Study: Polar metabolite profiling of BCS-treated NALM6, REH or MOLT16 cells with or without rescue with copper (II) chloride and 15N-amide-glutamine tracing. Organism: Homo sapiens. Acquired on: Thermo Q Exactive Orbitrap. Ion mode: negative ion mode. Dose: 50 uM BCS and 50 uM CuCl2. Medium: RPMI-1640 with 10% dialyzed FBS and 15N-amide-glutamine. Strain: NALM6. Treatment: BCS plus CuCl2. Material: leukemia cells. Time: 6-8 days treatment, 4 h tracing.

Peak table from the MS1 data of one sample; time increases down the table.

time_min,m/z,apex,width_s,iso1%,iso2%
2.10,257.982,1.3e6,3,15,24
2.10,394.965,1.2e6,4,15,7
2.10,121.054,1.2e6,9,-,-
2.10,134.038,1.2e6,9,-,-
2.10,120.058,1.2e6,6,-,-
2.10,136.053,1.1e6,10,-,-
2.10,145.053,1.0e6,6,-,-
2.10,163.064,9.0e5,9,-,-
2.10,133.054,8.9e5,6,-,-
2.10,118.043,8.0e5,6,-,-
2.10,122.038,7.7e5,10,-,-
2.10,124.053,7.5e5,10,-,-
2.10,175.064,7.2e5,9,-,-
2.10,83.025,7.1e5,10,-,-
2.10,119.027,7.0e5,6,-,-
2.10,150.069,7.0e5,9,-,-
2.10,130.043,6.9e5,6,-,-
2.10,159.069,6.8e5,6,-,-
2.10,123.058,6.5e5,10,-,-
2.10,162.069,6.4e5,9,-,-
2.10,131.038,6.4e5,6,-,-
2.10,157.053,6.1e5,6,-,-
2.10,147.069,6.1e5,6,-,-
2.10,179.059,5.9e5,9,-,-
2.10,137.037,5.5e5,10,-,-
2.10,189.079,5.0e5,6,-,-
2.10,177.079,5.0e5,6,-,-
2.10,121.042,5.0e5,10,-,-
2.10,133.042,4.8e5,6,-,-
2.10,125.037,4.8e5,10,-,-
2.10,161.048,4.4e5,9,-,-
2.10,166.063,4.4e5,6,-,-
2.10,178.063,4.3e5,6,-,-
2.10,149.048,4.3e5,9,-,-
2.10,146.074,4.1e5,4,-,-
2.10,164.048,4.1e5,6,-,-
2.10,160.053,3.8e5,4,-,-
2.10,138.069,3.7e5,9,-,-
2.10,135.058,3.6e5,10,-,-
2.10,139.053,3.6e5,9,-,-
2.10,123.022,3.6e5,7,-,-
2.10,152.048,3.5e5,10,-,-
2.10,144.058,3.4e5,4,-,-
2.10,191.059,3.4e5,6,-,-
2.10,201.079,3.4e5,4,-,-
2.10,173.084,3.4e5,6,-,-
2.10,216.090,3.2e5,4,-,-
2.10,202.075,3.2e5,9,-,-
2.10,135.069,3.2e5,9,-,-
2.10,151.053,3.0e5,10,-,-
2.10,193.074,3.0e5,9,-,-
2.10,150.032,2.8e5,9,-,-
2.10,174.068,2.7e5,6,-,-
2.10,138.032,2.7e5,7,-,-
2.10,149.037,2.6e5,10,-,-
2.10,154.064,2.5e5,7,-,-
2.10,151.064,2.4e5,6,-,-
2.10,200.059,2.4e5,4,-,-
2.10,228.090,2.3e5,3,-,-
2.10,232.085,2.3e5,3,-,-
2.10,185.084,2.1e5,4,-,-
2.10,126.033,2.1e5,10,-,-
2.10,138.987,2.0e5,12,-,-
2.10,230.105,2.0e5,3,-,-
2.10,203.095,2.0e5,7,-,-
2.10,213.079,2.0e5,25,-,-
2.10,135.022,1.9e5,6,-,-
2.10,155.048,1.9e5,6,-,-
2.10,230.069,1.9e5,3,-,-
2.10,180.043,1.9e5,4,-,-
2.10,220.085,1.8e5,6,-,-
2.10,160.064,1.8e5,6,-,-
2.10,244.085,1.8e5,3,-,-
2.10,182.058,1.7e5,6,-,-
2.10,255.101,1.7e5,3,-,-
2.10,116.027,1.7e5,9,-,-
2.10,241.085,1.7e5,3,-,-
2.10,137.048,1.7e5,7,-,-
2.10,246.100,1.7e5,3,-,-
2.10,221.069,1.5e5,3,-,-
2.10,231.089,1.5e5,3,-,-
2.10,243.100,1.5e5,3,-,-
2.10,126.021,1.5e5,13,-,-
2.10,242.105,1.5e5,3,-,-
2.15,258.008,6.3e5,9,-,-
2.15,298.943,5.8e5,6,-,-
2.15,265.029,5.2e5,9,-,-
2.15,275.980,4.1e5,10,-,-
2.15,654.303,2.4e5,13,-,-
2.15,423.021,1.9e5,12,-,-
2.15,591.944,1.9e5,12,30,-
2.15,289.102,1.8e5,12,-,-
2.15,379.027,1.8e5,10,23,-
2.17,257.982,6.1e5,3,-,-
2.17,242.177,2.6e6,11,13,-
2.17,109.042,2.0e6,9,-,-
2.17,106.042,1.5e6,6,-,-
2.17,143.109,1.1e6,25,-,-
2.17,192.050,9.8e5,10,11,-
2.17,391.286,9.1e5,9,22,-
2.17,91.030,7.5e5,7,-,-
2.17,107.037,7.4e5,6,-,-
2.17,333.092,6.9e5,12,21,9
2.17,165.042,6.2e5,24,-,-
2.17,82.041,5.5e5,7,-,-
2.17,381.012,5.4e5,10,-,-
2.17,212.013,4.3e5,9,-,-
2.17,98.025,4.0e5,21,-,-
2.17,276.988,3.5e5,12,-,-
2.17,87.009,3.3e5,37,-,-
2.17,111.022,3.2e5,9,-,-
2.17,265.148,3.1e5,9,-,-
2.17,99.020,3.1e5,16,-,-
2.17,210.042,3.1e5,10,-,-
2.17,97.041,3.0e5,7,-,-
2.17,110.026,2.8e5,27,-,-
2.17,767.544,2.8e5,21,-,-
2.17,92.026,2.8e5,9,-,-
2.17,272.051,2.8e5,9,-,-
2.17,105.020,2.7e5,46,-,-
2.17,113.037,2.6e5,9,-,-
2.17,124.000,2.6e5,16,-,-
2.17,86.025,2.5e5,40,-,-
2.17,88.004,2.4e5,42,-,-
2.17,140.048,2.3e5,9,-,-
2.17,114.021,2.3e5,13,-,-
2.17,316.040,2.2e5,12,-,-
2.17,111.058,2.2e5,12,-,-
2.17,110.038,2.1e5,10,-,-
2.17,129.032,2.1e5,37,-,-
2.17,168.985,2.1e5,27,-,-
2.17,272.063,2.0e5,9,-,-
2.17,96.009,2.0e5,9,-,-
2.17,127.053,2.0e5,9,-,-
2.17,237.125,1.9e5,11,-,-
2.17,85.005,1.9e5,37,-,-
2.17,105.047,1.9e5,7,-,-
2.17,214.010,1.9e5,7,-,-
2.17,107.026,1.9e5,7,-,-
2.17,96.978,1.9e5,24,-,-
2.17,108.021,1.9e5,6,-,-
2.17,134.074,1.8e5,7,-,-
2.17,122.993,1.7e5,16,-,-
2.17,82.030,1.7e5,39,-,-
2.17,112.042,1.6e5,10,-,-
2.17,151.011,1.6e5,9,-,-
2.17,375.249,1.5e5,12,-,-
2.17,168.967,1.5e5,9,-,-
2.17,88.988,1.5e5,37,-,-
2.20,242.014,2.6e6,12,-,-
2.20,80.965,1.5e6,34,-,-
2.20,346.051,1.0e6,12,13,-
2.20,457.054,6.6e5,6,16,10
2.20,81.046,6.1e5,25,-,-
2.20,274.003,5.1e5,10,-,-
2.20,302.061,5.1e5,9,16,-
2.20,197.997,4.8e5,9,-,-
2.20,76.970,3.4e5,25,-,-
2.20,95.980,2.9e5,22,-,-
2.20,393.981,1.8e5,7,-,-
2.20,199.995,1.5e5,6,-,-
2.22,129.094,9.0e5,19,7,-
2.24,295.898,1.6e5,12,-,-
2.35,171.104,4.4e5,19,-,-
2.35,91.030,3.7e5,15,-,-
2.35,870.587,3.5e5,7,46,-
2.35,847.591,3.4e5,9,70,27
2.35,121.054,3.3e5,9,-,-
2.35,228.161,3.0e5,13,-,-
2.35,153.024,2.3e5,15,-,-
2.35,750.545,1.9e5,21,-,-
2.35,794.554,1.9e5,21,51,-
2.35,161.011,1.8e5,42,-,-
2.35,93.035,1.7e5,39,-,-
2.35,163.078,1.7e5,22,-,-
2.35,843.560,1.6e5,19,-,-
2.37,122.009,7.2e5,6,-,-
2.40,276.012,2.2e5,9,-,-
2.40,176.037,2.0e5,9,-,-
2.40,206.005,2.0e5,9,-,-
2.42,646.987,2.7e6,13,29,16
2.42,126.997,2.2e6,7,7,33
2.42,115.078,2.1e6,7,-,-
2.42,236.003,1.7e6,6,11,5
2.42,125.989,1.7e6,7,-,-
2.42,192.014,1.1e6,9,-,-
2.42,503.982,1.1e6,6,23,9
2.42,277.029,1.0e6,7,17,4
2.42,141.984,9.7e5,9,-,-
2.42,197.013,9.3e5,7,-,-
2.42,279.992,6.6e5,6,10,-
2.42,220.019,6.3e5,7,11,-
2.42,518.052,5.2e5,6,27,-
2.42,703.996,4.2e5,9,42,-
2.42,127.986,3.8e5,9,-,-
2.42,143.981,3.1e5,7,-,-
2.42,334.051,2.5e5,6,11,-
2.42,138.003,2.5e5,12,-,-
2.42,171.989,2.2e5,15,-,-
2.42,209.004,2.1e5,12,-,-
